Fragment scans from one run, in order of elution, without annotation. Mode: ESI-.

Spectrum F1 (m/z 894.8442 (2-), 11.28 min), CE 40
(125.7046 20)
(206.2829 20)
(300.9738 100)
(301.0164 47)
(325.4457 20)
(343.1197 19)
(381.7471 20)
(614.7921 20)
(709.7349 44)

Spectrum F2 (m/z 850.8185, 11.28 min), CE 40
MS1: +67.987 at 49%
(79.1037 26)
(102.9829 27)
(242.7522 30)
(300.9876 100)
(301.0533 25)
(340.8235 24)
(356.2843 25)
(369.3503 29)
(377.6531 27)
(676.7337 34)

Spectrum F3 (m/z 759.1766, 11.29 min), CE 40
(78.9583 20)
(152.9971 9)
(215.0815 100)
(255.2345 16)
(300.9707 12)
(301.0096 16)
(341.0473 9)
(425.8819 9)
(475.3600 11)
(616.4028 8)

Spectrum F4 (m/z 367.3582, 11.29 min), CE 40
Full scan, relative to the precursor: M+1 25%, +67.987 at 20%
(52.9818 2)
(56.9127 2)
(69.9237 2)
(106.0131 2)
(116.0694 2)
(133.8384 2)
(159.1792 2)
(248.1144 2)
(300.9984 19)
(326.9901 2)
(367.3588 100)

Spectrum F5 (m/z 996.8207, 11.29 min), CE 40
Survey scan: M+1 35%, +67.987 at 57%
(110.9843 23)
(198.1825 21)
(200.8374 21)
(228.9186 23)
(300.9756 100)
(301.0175 36)
(710.9606 37)

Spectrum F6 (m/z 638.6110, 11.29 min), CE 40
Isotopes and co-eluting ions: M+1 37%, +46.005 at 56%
(236.7400 10)
(267.2365 21)
(295.1475 11)
(300.9999 100)
(339.3312 20)
(380.3557 13)
(468.1456 10)
(517.9765 10)
(638.6103 86)

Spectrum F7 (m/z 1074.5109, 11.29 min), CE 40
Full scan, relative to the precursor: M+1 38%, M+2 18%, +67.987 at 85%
(82.1584 15)
(110.4800 14)
(112.4421 15)
(115.2871 16)
(301.0019 100)
(710.2562 32)
(966.9879 16)

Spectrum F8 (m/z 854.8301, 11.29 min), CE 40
(121.0483 29)
(175.9153 28)
(300.9936 100)
(511.9581 32)
(771.2719 34)

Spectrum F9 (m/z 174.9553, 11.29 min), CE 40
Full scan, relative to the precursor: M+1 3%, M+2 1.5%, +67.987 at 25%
(118.9652 30)
(132.9810 2)
(146.9314 1)
(146.9603 100)
(160.9761 6)
(174.9554 16)

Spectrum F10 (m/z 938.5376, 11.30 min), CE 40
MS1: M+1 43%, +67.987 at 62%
(112.9854 37)
(180.1141 18)
(300.9671 77)
(301.0117 100)
(312.1295 22)
(322.7738 21)
(710.8670 27)
(711.0047 63)

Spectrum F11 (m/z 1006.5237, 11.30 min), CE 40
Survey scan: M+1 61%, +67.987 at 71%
(112.9857 10)
(119.0699 6)
(214.0293 9)
(214.0503 100)
(300.9948 27)
(357.6542 7)
(416.6617 6)

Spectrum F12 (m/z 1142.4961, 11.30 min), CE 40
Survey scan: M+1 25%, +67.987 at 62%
(112.9856 34)
(208.7801 32)
(301.0051 100)
(309.2009 31)
(563.7836 46)

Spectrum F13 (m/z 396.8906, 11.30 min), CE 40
(72.9927 37)
(90.9333 78)
(146.9244 73)
(192.9286 90)
(260.9190 22)
(283.2667 38)
(300.9713 39)
(301.0111 35)
(341.2609 84)
(369.2500 100)

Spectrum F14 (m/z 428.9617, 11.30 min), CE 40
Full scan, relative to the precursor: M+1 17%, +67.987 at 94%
(89.0236 100)
(110.9754 23)
(112.9851 20)
(129.0484 14)
(157.0111 90)
(186.0041 16)
(207.2046 14)
(225.0008 16)
(255.7831 17)
(300.9767 80)
(301.0184 24)

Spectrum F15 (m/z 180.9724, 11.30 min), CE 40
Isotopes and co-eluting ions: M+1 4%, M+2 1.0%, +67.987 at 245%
(59.0129 1)
(71.0132 1)
(89.0239 2)
(101.0240 2)
(112.9609 1)
(112.9845 100)
(149.0088 5)
(166.0284 1)

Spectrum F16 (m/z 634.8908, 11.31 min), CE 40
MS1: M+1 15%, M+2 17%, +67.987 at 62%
(158.9786 31)
(254.2437 27)
(300.9706 100)
(301.0126 44)
(336.0980 28)
(448.0815 29)
(466.6777 29)

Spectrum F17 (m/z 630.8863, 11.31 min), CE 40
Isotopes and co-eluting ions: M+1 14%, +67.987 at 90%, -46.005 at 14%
(283.7906 28)
(300.9887 100)
(303.2361 32)
(328.7011 29)

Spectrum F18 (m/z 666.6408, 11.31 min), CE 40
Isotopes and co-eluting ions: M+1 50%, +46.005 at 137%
(267.2365 22)
(300.9939 100)
(422.4078 17)
(443.8802 15)
(617.9149 14)
(666.6453 74)

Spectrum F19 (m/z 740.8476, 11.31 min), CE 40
(64.8994 2)
(78.9579 61)
(96.9696 3)
(152.9950 67)
(211.0890 2)
(250.8259 2)
(279.2008 3)
(279.2332 100)
(280.2372 20)
(281.2485 71)
(300.9654 5)
(301.0070 16)
(316.3936 2)
(405.0147 3)
(434.4943 2)
(495.1486 2)
(567.1674 3)
(710.3246 4)

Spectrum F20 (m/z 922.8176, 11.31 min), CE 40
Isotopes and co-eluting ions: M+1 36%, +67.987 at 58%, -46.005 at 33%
(156.8610 20)
(190.8149 22)
(300.9818 100)
(582.8953 19)

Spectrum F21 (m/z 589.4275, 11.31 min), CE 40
(112.9610 1)
(112.9845 100)
(113.0046 1)
(180.9724 18)
(248.9185 1)
(248.9604 51)
(300.9895 2)
(316.9478 26)
(384.9380 3)
(589.4263 4)

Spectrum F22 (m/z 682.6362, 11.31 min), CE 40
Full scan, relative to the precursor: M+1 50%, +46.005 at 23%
(60.0442 2)
(88.0392 3)
(126.0096 1)
(213.7694 1)
(216.2285 13)
(225.2224 5)
(253.2179 7)
(255.2337 8)
(267.2332 8)
(300.9761 3)
(335.3352 2)
(337.3481 33)
(352.6727 2)
(365.3449 5)
(383.3530 17)
(426.3997 5)
(438.3979 3)
(682.6362 100)

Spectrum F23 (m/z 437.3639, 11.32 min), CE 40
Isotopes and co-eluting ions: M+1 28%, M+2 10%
(50.9474 4)
(78.9586 26)
(136.9330 6)
(152.9947 51)
(164.9268 22)
(171.0072 5)
(174.9567 11)
(205.1604 5)
(232.9162 8)
(300.9828 19)
(393.3748 74)
(437.3639 100)

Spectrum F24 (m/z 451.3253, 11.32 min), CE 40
(66.9414 4)
(80.1141 4)
(110.9747 37)
(119.1468 4)
(178.9494 5)
(178.9634 22)
(213.8002 4)
(300.9761 18)
(301.0175 8)
(323.1727 9)
(337.1861 7)
(383.3603 11)
(451.3246 100)

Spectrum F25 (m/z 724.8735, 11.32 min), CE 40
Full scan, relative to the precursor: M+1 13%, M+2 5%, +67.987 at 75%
(112.9854 25)
(146.8282 7)
(214.9306 100)
(248.9599 8)
(300.9845 22)
(503.2589 7)
(573.9702 9)
(607.1580 7)

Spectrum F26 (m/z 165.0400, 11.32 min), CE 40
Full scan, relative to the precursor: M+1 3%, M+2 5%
(74.9895 6)
(91.0208 4)
(93.0001 3)
(136.9314 8)
(148.9797 1)
(149.0086 100)
(165.0400 30)

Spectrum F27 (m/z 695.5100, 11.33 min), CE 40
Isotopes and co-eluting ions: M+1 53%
(78.9579 46)
(126.0661 7)
(152.9952 49)
(166.1988 10)
(205.8459 8)
(279.2330 100)
(301.0042 22)
(361.6961 8)
(415.2252 46)
(422.0468 8)
(433.2373 10)
(503.1135 8)

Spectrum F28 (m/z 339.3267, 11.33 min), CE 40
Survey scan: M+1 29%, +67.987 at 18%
(55.9082 1)
(134.9768 1)
(183.0126 1)
(186.9996 1)
(290.9878 1)
(300.9651 1)
(301.0058 3)
(339.3271 100)

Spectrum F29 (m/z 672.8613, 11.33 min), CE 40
(78.9585 57)
(113.9475 44)
(118.9295 37)
(152.9966 93)
(225.0842 44)
(237.1819 39)
(255.2351 100)
(256.2388 70)
(279.2366 51)
(300.9693 53)
(301.0236 72)
(392.2313 45)

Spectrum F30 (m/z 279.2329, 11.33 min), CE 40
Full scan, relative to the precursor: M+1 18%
(214.2260 4)
(238.9943 1)
(279.2330 100)

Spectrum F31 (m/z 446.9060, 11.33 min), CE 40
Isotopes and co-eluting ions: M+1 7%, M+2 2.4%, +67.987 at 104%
(118.9661 4)
(130.9664 1)
(146.9603 43)
(160.9772 2)
(174.9554 100)
(215.2706 12)
(242.9165 1)
(242.9434 49)
(287.6830 1)
(300.9764 2)
(310.9319 9)
(403.3665 1)

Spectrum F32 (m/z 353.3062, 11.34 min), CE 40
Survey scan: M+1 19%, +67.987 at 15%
(96.9595 2)
(120.9619 4)
(128.1516 2)
(130.9836 3)
(148.9491 3)
(148.9592 10)
(158.9786 2)
(216.1961 13)
(216.9423 7)
(284.9330 2)
(285.2733 2)
(300.9788 2)
(301.0092 2)
(305.2906 1)
(307.3010 36)
(309.2819 3)
(332.9962 2)
(353.3064 100)

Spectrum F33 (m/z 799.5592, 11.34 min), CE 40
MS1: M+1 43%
(146.9760 8)
(300.9907 100)
(713.5278 15)
(713.6718 17)
(762.9963 9)

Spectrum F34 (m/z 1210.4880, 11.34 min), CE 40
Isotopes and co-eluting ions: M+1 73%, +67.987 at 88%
(123.1389 24)
(142.1088 20)
(300.9710 100)
(301.0288 61)
(329.7563 23)
(370.4333 31)
(407.3823 25)
(713.5500 29)

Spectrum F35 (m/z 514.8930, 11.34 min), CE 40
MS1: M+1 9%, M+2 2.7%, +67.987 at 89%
(118.9666 3)
(130.9663 2)
(146.9600 39)
(160.9772 2)
(174.9198 1)
(174.9552 100)
(242.9172 2)
(242.9432 48)
(279.2361 2)
(300.9739 2)
(310.9303 18)
(378.9184 1)

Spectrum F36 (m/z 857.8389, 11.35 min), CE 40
(78.9579 60)
(96.9692 14)
(152.9949 21)
(223.0032 7)
(241.0108 31)
(255.9824 4)
(279.2328 100)
(300.9919 18)
(301.0562 4)
(415.2293 6)
(577.2917 8)

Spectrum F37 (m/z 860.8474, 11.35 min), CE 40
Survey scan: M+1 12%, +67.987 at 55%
(86.8621 82)
(161.0713 87)
(300.9853 100)
(725.4222 86)

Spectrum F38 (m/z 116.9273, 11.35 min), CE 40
(97.0035 12)
(99.9255 28)
(116.9273 100)

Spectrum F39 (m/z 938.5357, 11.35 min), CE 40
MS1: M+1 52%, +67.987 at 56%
(112.9850 32)
(114.0129 12)
(216.0444 100)
(300.9883 29)
(309.0857 12)
(490.6580 12)

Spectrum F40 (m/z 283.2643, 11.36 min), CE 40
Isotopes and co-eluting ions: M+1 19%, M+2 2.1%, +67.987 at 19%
(95.8770 1)
(97.9760 1)
(133.8285 1)
(214.9952 1)
(216.9921 1)
(262.9977 1)
(283.2645 100)

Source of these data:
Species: Triticum aestivum
MS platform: Thermo Q Exactive HF-X Orbitrap
This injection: method: negative polarity, C18; extract: 80% methanol; strain: Zhoumai 22; material: grain; cultivar: ZM22; sample source: wheat grains
Project: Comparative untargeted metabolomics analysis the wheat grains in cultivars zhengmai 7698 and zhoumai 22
